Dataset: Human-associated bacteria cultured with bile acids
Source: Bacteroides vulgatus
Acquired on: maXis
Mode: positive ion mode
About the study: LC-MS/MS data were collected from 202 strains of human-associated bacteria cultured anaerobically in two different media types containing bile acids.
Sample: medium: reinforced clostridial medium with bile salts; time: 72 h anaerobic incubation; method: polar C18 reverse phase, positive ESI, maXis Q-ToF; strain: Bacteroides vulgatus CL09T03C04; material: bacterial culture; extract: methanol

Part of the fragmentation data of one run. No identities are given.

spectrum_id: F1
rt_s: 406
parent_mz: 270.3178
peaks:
85.0996 3
136.0561 3
184.2040 3
186.2188 16
187.2148 3
203.0639 4
211.2117 3
212.2398 3
227.1016 3
240.0491 3
270.3155 100
END

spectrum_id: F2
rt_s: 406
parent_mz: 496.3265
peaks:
90.9770 9
158.9630 38
182.8867 11
184.8900 30
185.8918 7
214.9489 5
226.8812 9
226.9527 100
235.1289 6
245.8429 19
255.1344 10
258.9783 8
294.8646 14
307.1490 10
310.2207 5
312.8423 9
317.1110 6
324.1345 14
335.2054 8
344.8842 10
404.7505 9
422.4370 7
425.2037 12
433.2362 9
436.2993 6
449.0336 9
465.2888 11
493.2626 9
493.3116 8
494.5622 8
496.3290 39
END

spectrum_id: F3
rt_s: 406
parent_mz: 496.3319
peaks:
83.0586 5
90.9783 38
158.9633 72
176.0388 4
224.8713 5
226.9544 100
227.9578 5
231.9778 9
233.1123 4
244.8454 6
250.1753 8
252.8754 10
284.8174 6
294.8694 5
294.9614 6
311.3045 7
325.1587 9
344.7908 6
351.1363 4
359.0562 9
363.1159 5
365.1926 7
385.9764 5
399.2721 9
433.3787 4
437.2917 10
453.2565 15
488.3095 8
493.2254 10
494.2277 9
496.3356 89
END

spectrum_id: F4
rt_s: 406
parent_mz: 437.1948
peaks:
79.0534 7
95.0818 9
110.0952 7
156.0662 9
176.9866 9
182.9648 9
184.8891 100
198.9716 7
199.0127 11
233.1514 11
262.8647 8
271.8863 10
287.2732 10
300.8691 8
321.8490 9
418.1429 10
437.1954 38
END

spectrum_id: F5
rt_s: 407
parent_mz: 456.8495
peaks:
95.0847 5
184.8887 39
184.9807 4
185.8867 6
186.8832 4
202.8979 5
212.2379 3
217.1140 4
222.9579 4
247.2015 4
252.8709 7
253.8769 4
263.9373 4
275.1411 5
299.8277 5
301.9886 3
309.0353 5
321.1295 4
339.1660 3
379.2311 4
422.2769 3
438.2190 4
455.1791 3
455.3302 100
END

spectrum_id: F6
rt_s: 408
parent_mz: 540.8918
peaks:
184.8877 11
200.9527 100
201.9533 3
203.1090 4
210.0453 5
217.0063 3
226.8775 8
226.9528 7
252.8752 13
264.2849 5
265.2592 2
268.9385 4
268.9781 5
274.2760 4
282.2581 7
284.2892 4
285.3013 4
307.0204 5
309.1521 3
309.2852 4
320.8626 4
336.9321 10
343.2229 5
378.9242 3
393.3673 3
430.8428 8
456.8416 3
471.2229 4
472.8005 4
476.3803 3
538.7845 6
539.3129 4
END

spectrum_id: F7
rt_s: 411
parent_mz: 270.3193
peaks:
95.0856 33
102.1241 56
121.0898 26
133.9852 34
136.0625 29
163.1456 35
186.2223 100
214.1344 22
268.1603 15
END

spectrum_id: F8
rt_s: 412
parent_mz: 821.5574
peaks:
89.0614 6
90.9747 5
122.9855 6
132.9887 5
184.0751 12
196.0367 5
200.9540 13
216.9412 13
217.0442 5
218.9208 5
223.0033 8
226.8807 7
226.9506 15
284.8141 5
285.0061 5
303.0090 9
304.2244 5
310.9271 10
346.7874 12
377.2493 5
388.8503 9
415.7809 5
445.0518 5
457.9387 5
459.1893 5
462.8898 6
494.8254 5
535.8224 5
544.8677 6
586.1555 6
638.1467 6
642.5993 5
673.4976 5
689.2065 6
751.4927 6
821.5552 100
END

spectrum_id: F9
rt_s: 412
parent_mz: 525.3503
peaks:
83.0592 12
129.0935 9
162.9094 10
184.8883 32
202.8977 7
216.9849 8
221.0071 11
223.1258 11
225.2202 9
252.8752 56
252.9671 18
258.2781 9
270.8672 10
274.2807 14
283.2655 8
318.9047 10
319.1847 12
320.8630 22
321.8683 10
368.0227 9
387.2424 8
398.2156 7
460.1979 15
481.2935 8
506.4699 6
507.4242 9
522.2672 10
522.5839 16
522.8192 10
523.5892 27
525.3496 100
END

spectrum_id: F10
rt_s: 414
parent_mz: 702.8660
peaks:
90.9779 13
107.9660 5
158.9625 50
159.9668 8
176.9716 6
184.8920 7
187.1128 6
200.9501 9
226.8773 9
226.9511 100
227.9537 8
228.9518 7
294.8836 6
295.8633 8
310.9989 6
343.0167 8
354.2713 10
359.1562 7
362.8565 15
362.9289 43
371.1137 5
383.2132 5
386.9823 5
419.2737 6
430.9268 5
440.0218 7
479.1556 8
488.8625 6
496.2604 6
514.2084 7
538.1714 7
559.5259 10
575.3665 7
637.1404 8
681.3370 6
684.7966 8
END

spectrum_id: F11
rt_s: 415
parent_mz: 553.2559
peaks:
90.9766 4
119.0872 1
184.8882 2
234.9369 2
251.1227 1
252.1926 2
253.2145 2
255.0928 2
265.2729 3
278.9133 2
283.2650 3
284.8220 3
298.3445 2
300.0558 2
300.8047 1
301.1096 2
311.2979 1
313.1805 2
324.8008 1
348.2039 2
352.7974 2
385.2289 1
389.9248 2
401.2210 2
419.1792 3
419.2109 1
420.1603 1
437.2662 2
449.3190 2
485.1129 2
494.8375 1
505.1114 2
536.2178 2
550.6284 13
551.6234 12
553.2558 100
END

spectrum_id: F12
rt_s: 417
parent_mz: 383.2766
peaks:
85.9985 12
113.0333 14
117.0555 9
155.1086 11
177.0740 8
178.0930 9
184.0742 10
197.0782 9
301.1807 9
327.0958 7
381.3052 10
383.2796 100
END

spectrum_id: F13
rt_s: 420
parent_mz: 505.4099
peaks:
76.0699 11
83.0604 10
91.0486 9
112.0496 11
128.9508 12
168.9830 7
179.1021 11
184.8891 100
188.0060 11
206.0288 6
240.2256 37
249.0535 10
252.8826 24
253.8772 18
255.9025 10
266.1863 22
270.8864 9
271.1244 9
300.9948 7
304.1576 8
320.8622 11
347.7900 9
377.2547 8
382.3036 9
389.2520 15
437.1918 18
463.2316 9
502.3395 8
502.3813 20
503.3428 16
503.8103 11
END
